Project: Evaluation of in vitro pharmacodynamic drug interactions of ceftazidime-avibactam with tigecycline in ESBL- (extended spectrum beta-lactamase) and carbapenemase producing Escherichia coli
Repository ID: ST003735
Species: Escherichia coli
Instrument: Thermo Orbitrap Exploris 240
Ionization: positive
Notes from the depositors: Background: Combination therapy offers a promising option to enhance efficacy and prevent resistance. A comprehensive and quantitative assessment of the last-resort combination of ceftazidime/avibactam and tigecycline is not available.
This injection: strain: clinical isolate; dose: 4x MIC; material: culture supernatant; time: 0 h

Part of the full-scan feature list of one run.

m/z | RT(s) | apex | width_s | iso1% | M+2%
562.2777 | 755 | 1.1e6 | 13 | - | -
147.1127 | 755 | 9.3e5 | 10 | - | -
404.2025 | 756 | 3.8e6 | 7 | 20 | -
360.1399 | 756 | 8.5e5 | 5 | 17 | -
303.2024 | 757 | 8.6e5 | 7 | 16 | -
84.0806 | 757 | 5.8e5 | 19 | - | -
361.2080 | 758 | 6.6e6 | 6 | 19 | -
102.0548 | 758 | 8.9e5 | 115 | - | -
547.2605 | 758 | 7.5e5 | 6 | 28 | -
372.2239 | 759 | 3.1e6 | 11 | 16 | -
562.7794 | 759 | 7.4e5 | 16 | - | -
373.1716 | 759 | 7.0e5 | 6 | 15 | -
400.2301 | 759 | 5.9e5 | 9 | - | -
192.0865 | 760 | 3.5e6 | 10 | 8 | -
198.0760 | 761 | 7.8e5 | 11 | - | -
415.2114 | 761 | 5.7e5 | 7 | 19 | -
90.0548 | 761 | 3.5e6 | 6 | - | -
334.1796 | 761 | 1.4e6 | 9 | 37 | -
386.2396 | 761 | 7.1e5 | 7 | 26 | -
384.1763 | 761 | 6.4e5 | 7 | 21 | -
395.2036 | 762 | 1.5e6 | 6 | 19 | -
157.1083 | 762 | 9.6e5 | 5 | - | -
532.2671 | 762 | 9.3e5 | 8 | 52 | -
245.1132 | 762 | 6.3e5 | 11 | - | -
425.2617 | 763 | 3.2e6 | 9 | - | -
314.1708 | 763 | 1.3e6 | 9 | 17 | -
325.1391 | 763 | 8.0e5 | 6 | 15 | -
456.7244 | 763 | 6.8e5 | 9 | 54 | -
386.1321 | 764 | 1.0e6 | 9 | 21 | -
483.2433 | 764 | 9.0e5 | 11 | 45 | -
519.2594 | 764 | 8.2e5 | 16 | 52 | -
727.8882 | 764 | 7.5e5 | 14 | 73 | -
270.1810 | 764 | 6.6e5 | 11 | - | -
247.1398 | 764 | 6.5e5 | 6 | - | -
411.2236 | 765 | 5.6e6 | 7 | 20 | 2
188.1756 | 765 | 8.0e5 | 7 | - | -
347.2286 | 765 | 7.7e5 | 9 | 15 | -
625.8090 | 765 | 5.7e5 | 12 | - | -
329.1929 | 765 | 5.6e5 | 7 | - | -
426.2654 | 766 | 6.8e5 | 10 | - | -
